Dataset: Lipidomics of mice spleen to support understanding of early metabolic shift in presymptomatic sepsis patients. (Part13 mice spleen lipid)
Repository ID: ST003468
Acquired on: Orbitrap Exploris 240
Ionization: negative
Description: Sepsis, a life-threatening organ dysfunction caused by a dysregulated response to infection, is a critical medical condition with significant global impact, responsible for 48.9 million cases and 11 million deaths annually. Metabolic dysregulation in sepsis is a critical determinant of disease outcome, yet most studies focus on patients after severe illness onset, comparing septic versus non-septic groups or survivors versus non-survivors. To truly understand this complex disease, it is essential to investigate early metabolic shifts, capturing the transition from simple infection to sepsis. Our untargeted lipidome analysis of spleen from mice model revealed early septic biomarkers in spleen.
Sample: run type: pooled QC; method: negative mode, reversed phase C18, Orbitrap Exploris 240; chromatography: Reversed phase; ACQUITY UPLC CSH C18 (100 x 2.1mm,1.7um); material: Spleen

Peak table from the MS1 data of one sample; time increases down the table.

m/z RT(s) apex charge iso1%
1266.137 866 4.6e5 1 65
1474.211 866 4.1e5 1 124
1449.238 866 3.7e5 - -
1451.264 866 3.6e5 - -
582.880 866 2.8e5 - -
1463.333 867 2.8e6 1 142
1458.204 867 2.7e6 1 108
1099.273 867 2.6e6 - -
1368.150 867 2.2e6 1 118
1174.292 867 1.8e6 1 83
1396.122 867 1.5e6 - -
298.047 867 1.5e6 - -
1421.346 867 1.2e6 1 128
203.087 867 1.2e6 - -
1173.289 867 1.2e6 - -
1026.254 867 1.0e6 1 83
1025.249 867 9.4e5 - -
1408.323 867 8.5e5 1 103
378.918 867 8.2e5 - -
304.914 867 7.2e5 - -
1489.284 867 5.9e5 - -
953.232 867 5.2e5 - -
349.343 867 4.8e5 2 53
1396.639 867 4.6e5 - -
349.094 867 4.6e5 - -
227.022 867 4.6e5 - -
206.997 867 4.5e5 - -
1464.205 867 4.4e5 - -
1324.105 867 4.0e5 1 56
201.071 867 3.8e5 - -
349.592 867 3.6e5 - -
1084.148 867 3.4e5 - -
348.843 867 3.0e5 - -
1233.257 868 3.0e6 1 116
1457.203 868 1.7e6 - -
1367.149 868 1.5e6 - -
1395.574 868 1.2e6 1 134
1396.530 868 1.2e6 - -
299.044 868 1.0e6 - -
877.215 868 8.2e5 1 70
1372.160 868 8.0e5 1 71
203.074 868 4.5e5 - -
1431.321 868 4.0e5 - -
440.889 868 3.7e5 - -
1360.179 868 3.2e5 - -
1323.230 868 2.9e5 - -
1224.132 868 5.8e5 - -
1496.262 868 3.8e5 - -
1488.291 868 3.8e5 - -
1255.217 868 3.5e5 - -
576.863 868 3.0e5 - -
1476.212 869 8.0e5 1 95
1427.341 870 6.0e5 1 63
1484.235 870 3.4e5 1 117
1285.194 873 1.6e6 1 86
1361.208 873 1.1e6 1 133
1283.194 873 1.0e6 1 115
1315.205 873 3.5e5 1 75
1426.171 873 2.8e5 - -
694.635 873 1.1e6 1 52
1376.248 873 4.0e5 1 76
684.607 873 3.6e5 1 61
1163.163 874 9.9e5 - -
1259.343 875 3.5e5 - -
1330.176 875 3.0e5 1 81
1331.306 875 1.0e6 1 100
1344.187 875 5.8e5 - -
1352.231 875 5.4e5 - -
1425.339 875 5.2e5 1 139
311.169 875 5.0e5 1 25
1260.344 875 4.7e5 1 80
1119.210 875 3.5e5 - -
1490.282 875 3.2e5 - -
1383.296 876 1.6e6 1 74
1025.162 876 1.4e6 1 92
1381.305 876 8.4e5 1 125
1301.243 876 6.8e5 1 119
1332.171 876 3.7e5 1 102
1350.234 876 3.1e5 1 121
1097.201 877 3.0e6 1 106
1342.195 877 6.1e5 - -
1225.227 877 8.3e5 1 86
1223.228 877 5.8e5 1 107
680.620 879 1.8e6 1 45
670.591 879 4.5e5 - -
951.233 880 9.4e5 1 95
1473.166 880 3.8e5 - -
803.196 880 3.8e5 - -
514.893 880 3.7e5 - -
240.059 881 3.1e6 1 9
202.079 881 3.1e6 1 11
241.057 881 2.5e6 - -
1173.290 881 2.4e6 1 116
387.097 881 1.5e6 1 28
298.047 881 1.2e6 - -
1101.273 881 1.0e6 1 63
242.943 881 1.0e6 - -
1099.273 881 8.3e5 1 89
877.215 881 8.2e5 1 73
299.044 881 8.1e5 - -
1470.564 881 6.3e5 1 116
1483.341 881 5.9e5 1 122
1469.125 881 5.8e5 2 102
1495.360 881 5.4e5 1 70
1474.117 881 4.0e5 1 73
206.997 881 3.9e5 - -
1482.344 881 3.6e5 - -
288.936 881 3.6e5 - -
226.966 881 3.4e5 - -
1471.052 881 3.4e5 2 214
582.881 881 3.1e5 - -
362.941 881 2.9e5 - -
508.876 881 2.8e5 - -
203.087 881 8.7e5 - -
1247.307 881 7.4e5 1 108
1025.251 881 5.2e5 1 98
446.906 881 4.1e5 - -
203.074 881 3.1e5 - -
1237.147 882 1.0e6 - -
1381.219 882 6.5e5 1 93
1239.145 882 5.0e5 - -
789.144 882 4.1e5 - -
1224.132 882 4.0e5 - -
790.145 882 3.5e5 1 75
1451.262 884 3.2e5 - -
1374.246 884 3.9e5 1 122
1452.264 885 4.9e5 1 100
1499.159 885 4.8e5 - -
1437.208 885 4.2e5 1 74
1433.212 886 3.1e5 1 135
1436.210 887 5.3e5 - -
235.926 888 3.8e5 - -
1173.289 888 1.1e6 1 104
1301.245 888 7.2e5 1 123
567.088 888 3.6e5 1 37
1225.227 889 8.7e5 1 81
1223.228 889 6.2e5 1 114
875.145 890 8.8e5 - -
876.146 890 8.0e5 - -
1416.228 890 5.7e5 1 90
1406.196 890 3.5e5 1 74
803.105 890 8.2e5 1 82
877.144 890 7.6e5 1 55
1405.326 890 6.1e5 1 112
1284.195 890 5.7e5 - -
893.155 890 4.2e5 - -
1118.211 890 4.0e5 - -
997.077 890 3.5e5 1 47
1297.221 890 3.5e5 1 64
1085.128 891 1.6e6 1 108
1176.179 891 1.4e6 1 99
1441.191 891 1.4e6 1 86
1456.318 891 7.6e5 1 119
1455.317 891 4.8e5 - -
996.077 891 3.2e5 - -
1204.174 891 2.9e5 1 91
1253.214 892 1.6e6 1 50
241.056 892 8.0e5 - -
299.043 892 5.2e5 - -
1487.288 892 4.8e5 1 135
1321.328 892 3.6e5 1 131
878.215 892 2.8e5 - -
225.025 893 3.0e6 - -
240.058 893 9.4e5 - -
298.047 893 7.7e5 - -
1247.307 893 7.6e5 1 119
951.233 893 6.6e5 1 89
1025.253 893 5.0e5 1 94
684.606 894 9.8e5 1 52
1491.281 894 4.9e5 1 60
711.625 894 3.3e5 1 58
1443.187 895 8.1e5 1 66
1439.193 896 8.7e5 1 140
1375.248 897 3.9e5 1 91
1451.262 897 3.3e5 1 138
461.116 898 7.5e5 1 39
1225.227 898 5.4e5 1 84
1301.245 898 4.5e5 1 123
1223.228 898 3.8e5 1 102
1241.277 898 3.0e5 1 100
743.139 904 2.3e6 1 73
696.651 904 3.9e5 1 50
967.194 904 3.5e5 1 60
224.027 904 2.6e6 1 8
297.047 904 2.4e6 - -
225.025 904 2.0e6 - -
1278.302 904 1.0e6 1 97
240.059 904 6.6e5 - -
1025.252 904 6.0e5 1 83
1321.329 904 5.7e5 1 108
241.056 904 4.9e5 - -
298.047 904 4.5e5 - -
1100.273 904 4.4e5 1 88
965.194 904 4.2e5 - -
1099.272 904 3.9e5 - -
299.043 904 2.9e5 - -
953.232 905 3.0e5 - -
1247.309 905 2.8e5 1 115
1277.301 907 7.5e5 - -
1471.962 909 5.6e5 1 92
1421.949 910 8.0e5 1 92
1469.946 913 6.7e5 1 92
1427.319 913 3.5e5 1 124
1447.965 913 2.9e6 1 92
313.078 915 2.0e6 1 23
224.027 915 1.8e6 1 9
297.047 915 1.4e6 - -
225.025 915 1.3e6 - -
1025.162 915 6.4e5 1 92
240.059 915 4.4e5 1 8
1101.269 915 3.9e5 1 65
241.056 915 3.5e5 - -
1473.980 917 6.1e5 1 88
1423.965 924 4.0e5 1 93
239.060 925 1.9e6 - -
224.027 925 9.4e5 1 9
297.047 925 8.4e5 - -
225.025 925 7.2e5 - -
314.078 926 3.4e5 - -
1449.980 927 1.7e6 1 91
1471.962 927 3.9e5 1 93
1475.996 928 6.3e5 1 89
224.027 934 5.8e5 1 7
297.047 934 5.7e5 - -
225.025 934 4.2e5 - -
1451.996 939 6.9e5 1 90
1478.011 941 3.3e5 1 93
223.028 943 2.8e6 - -
297.047 943 3.6e5 - -
224.027 943 3.5e5 1 8
225.025 943 2.9e5 - -
223.028 952 1.7e6 - -
306.919 1258 4.0e5 - -
238.932 1258 3.2e5 - -
510.881 1259 3.1e5 - -
578.869 1260 3.0e5 - -
439.888 1260 3.6e5 - -
235.926 1261 8.8e5 1 3
371.901 1261 4.5e5 - -
498.915 1261 3.7e5 - -
702.877 1261 3.0e5 1 35
248.960 1262 2.0e6 1 6
316.948 1262 2.0e6 - -
452.923 1262 1.5e6 1 9
384.935 1262 1.4e6 1 8
520.910 1262 1.3e6 1 10
588.897 1262 1.3e6 1 13
362.941 1262 1.2e6 1 20
202.079 1262 9.0e5 1 9
294.953 1262 8.5e5 1 16
656.885 1262 7.9e5 1 10
724.872 1262 6.4e5 1 14
536.884 1262 4.9e5 - -
604.871 1262 4.7e5 - -
718.854 1262 4.7e5 1 19
672.859 1262 4.5e5 - -
792.859 1262 4.4e5 1 16
566.903 1262 4.0e5 1 22
740.846 1262 3.8e5 - -
786.841 1262 3.7e5 1 22
468.897 1262 3.7e5 - -
634.890 1262 3.6e5 1 29
808.834 1262 3.6e5 - -
203.087 1262 3.4e5 - -
430.928 1262 3.4e5 1 23
860.848 1262 3.0e5 1 15
876.821 1262 2.9e5 - -
226.966 1262 8.4e5 1 19
378.918 1262 6.3e5 - -
514.893 1262 5.7e5 - -
582.880 1262 5.5e5 1 13
650.867 1262 4.9e5 1 11
310.931 1262 4.2e5 - -
854.828 1262 2.9e5 1 28
446.905 1263 4.3e5 - -
249.978 1270 9.6e5 1 9
225.897 1270 8.6e5 - -
239.949 1270 7.9e5 - -
235.926 1274 1.3e6 1 5
249.978 1274 1.2e6 - -
225.897 1274 9.0e5 - -
239.949 1274 7.4e5 - -
227.894 1274 3.1e5 - -
249.978 1286 1.4e6 1 9
235.926 1286 1.3e6 - -
239.949 1286 7.3e5 - -
225.897 1286 7.2e5 - -
352.853 1286 4.6e5 - -
